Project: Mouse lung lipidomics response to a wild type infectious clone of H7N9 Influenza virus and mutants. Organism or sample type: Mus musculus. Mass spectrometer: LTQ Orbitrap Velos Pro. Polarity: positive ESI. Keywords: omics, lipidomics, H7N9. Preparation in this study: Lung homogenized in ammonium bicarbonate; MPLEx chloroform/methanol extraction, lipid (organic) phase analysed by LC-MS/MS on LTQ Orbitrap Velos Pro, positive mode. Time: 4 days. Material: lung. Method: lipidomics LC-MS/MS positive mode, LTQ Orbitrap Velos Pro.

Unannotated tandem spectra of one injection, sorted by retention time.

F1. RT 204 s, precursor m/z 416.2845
104.9921 23
133.0860 22
144.9273 11
160.9011 8
169.9862 11
186.0164 8
186.9946 12
298.0442 36
330.0713 7
373.0758 100

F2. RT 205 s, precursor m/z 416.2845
253.0629 7
269.0050 11
333.8915 10
334.8941 52
353.1702 9
371.2115 100
373.1088 44
384.0585 7
398.3877 12
399.2852 12

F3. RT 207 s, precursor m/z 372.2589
129.0038 9
259.1667 17
260.2738 19
274.1024 11
309.1756 10
312.0909 24
327.1215 100
354.1687 10
355.0633 14
356.0510 63

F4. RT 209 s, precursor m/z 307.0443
174.0377 2
175.0016 100
207.0437 5
209.0414 14
246.9968 3
264.0826 2
264.9549 2
265.9098 4
289.9118 8
307.0439 84

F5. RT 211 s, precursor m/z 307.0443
174.9299 100
224.9618 9
228.9120 4
246.9775 21
262.9441 10
266.0215 11
271.2411 4
276.8362 7
289.2594 39
290.0267 19

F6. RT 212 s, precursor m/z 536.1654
149.0448 57
167.0553 11
221.0843 12
223.0633 11
281.0511 78
299.0617 100
341.0178 11
344.9761 25
359.0286 17
415.0364 48

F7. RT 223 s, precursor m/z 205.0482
132.9811 4
144.9832 17
149.1359 3
159.9307 2
161.0092 3
163.8692 100
181.8968 3
187.1672 10
188.1033 17

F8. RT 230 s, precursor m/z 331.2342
185.0578 100
187.0401 11
199.0664 20
252.8982 4
254.8956 3
256.1007 11
274.0891 10
288.1931 5
299.1611 3

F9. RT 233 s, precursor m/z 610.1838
149.0447 49
221.0839 56
239.0945 20
266.9984 18
281.0509 32
285.0094 100
299.0616 41
344.9751 15
355.0695 88
400.9843 28

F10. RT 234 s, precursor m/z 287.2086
97.0050 1
116.0707 1
155.1178 9
160.9766 1
177.0674 26
224.9664 1
255.1815 13
270.1816 1
287.2078 100

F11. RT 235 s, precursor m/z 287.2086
177.0331 100
184.1960 25
225.0360 9
227.1059 9
229.2088 7
243.1856 6
255.1830 59
256.1151 7
269.2109 34
270.2884 20

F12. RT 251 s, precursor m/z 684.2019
149.0447 52
221.0836 43
225.0424 47
239.0945 20
281.0518 16
285.0091 42
299.0617 19
341.0172 69
355.0693 33
359.0278 100

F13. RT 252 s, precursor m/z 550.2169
149.0447 54
167.0548 9
221.0838 100
225.0428 58
239.0946 54
281.0511 22
295.1033 24
299.0617 35
355.0718 7
369.1210 15

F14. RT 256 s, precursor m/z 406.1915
180.9176 12
211.0392 23
325.1466 12
343.1201 100
346.1684 25
361.2111 59
374.2609 11
376.1258 18
388.1886 45
389.2655 37

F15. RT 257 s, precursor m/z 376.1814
295.2026 12
299.0036 10
313.1607 100
316.1467 13
331.0887 79
334.8228 10
344.1962 16
346.2446 18
358.2282 50
359.2334 35

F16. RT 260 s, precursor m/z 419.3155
127.0504 56
149.0303 7
274.3402 11
275.1475 100
293.1964 27
356.1658 10
374.2032 15
377.4593 5
387.2132 22
401.2310 18

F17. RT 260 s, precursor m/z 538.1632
149.0448 100
151.0416 24
281.0511 59
282.0517 25
283.0482 58
299.0619 69
300.0614 34
301.0587 84
346.9739 41
417.0338 32

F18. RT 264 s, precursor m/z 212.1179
152.1891 17
153.1490 22
166.1216 31
169.2042 19
170.1434 27
180.1052 25
183.2221 17
184.1215 42
194.1802 100
195.1152 20

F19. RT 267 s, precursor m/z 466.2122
180.9554 35
210.9402 73
403.2696 95
406.2041 59
421.2852 100
434.3305 30
436.2444 49
447.7357 36
448.4591 45
449.2695 84

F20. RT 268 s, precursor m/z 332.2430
85.0364 29
144.9826 27
146.0308 16
255.1011 25
256.2454 34
273.1820 44
274.1962 89
288.2131 23
297.1737 13
315.1331 100

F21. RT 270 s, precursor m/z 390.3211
155.0799 43
227.1372 100
289.1991 31
295.2328 13
309.2197 19
327.1227 62
345.1173 85
358.3463 15
372.1841 52
373.2128 34

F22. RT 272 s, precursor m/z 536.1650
149.0448 58
167.0554 11
221.0840 14
223.0630 10
281.0511 81
299.0617 100
341.0179 11
344.9760 23
359.0285 16
415.0366 47

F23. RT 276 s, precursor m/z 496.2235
180.9292 23
211.0491 20
376.1536 29
415.3381 14
433.3692 41
436.2905 16
451.1783 97
466.1976 39
478.0904 100
479.0787 36

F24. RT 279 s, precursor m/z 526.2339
210.9251 7
341.3807 22
385.2365 23
421.3189 8
445.1492 8
466.2422 14
481.2474 20
496.2871 29
508.2664 100
509.1832 16

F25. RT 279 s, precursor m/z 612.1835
149.0450 24
221.0840 34
239.0945 13
285.0093 21
287.0067 17
299.0621 13
355.0699 55
356.0706 33
357.0677 100
402.9841 14

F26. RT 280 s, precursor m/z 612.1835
221.0627 9
223.0691 4
281.1115 5
355.0204 58
356.1134 43
357.0187 100
373.0842 6
579.1380 11
594.3547 6
595.1935 10

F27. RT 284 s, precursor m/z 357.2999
115.1430 35
133.0215 22
227.1757 10
245.2068 100
299.1020 11
312.1221 19
315.7633 40
316.9005 7
325.2567 13
339.2374 31

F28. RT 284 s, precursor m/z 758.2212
149.0448 68
184.0732 22
221.0840 51
225.0428 42
281.0512 78
299.0621 100
341.0175 58
355.0695 50
359.0289 72
415.0372 59

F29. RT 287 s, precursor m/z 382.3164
103.0623 100
175.1145 69
267.2581 11
305.1285 10
319.2801 25
337.2281 98
338.1531 12
347.2263 10
364.2937 58
365.3169 40

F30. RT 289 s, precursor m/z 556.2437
210.8648 39
241.1042 39
475.3087 71
493.3193 100
510.8059 58
511.4551 71
515.3603 26
526.3487 41
538.5150 52
539.3750 31
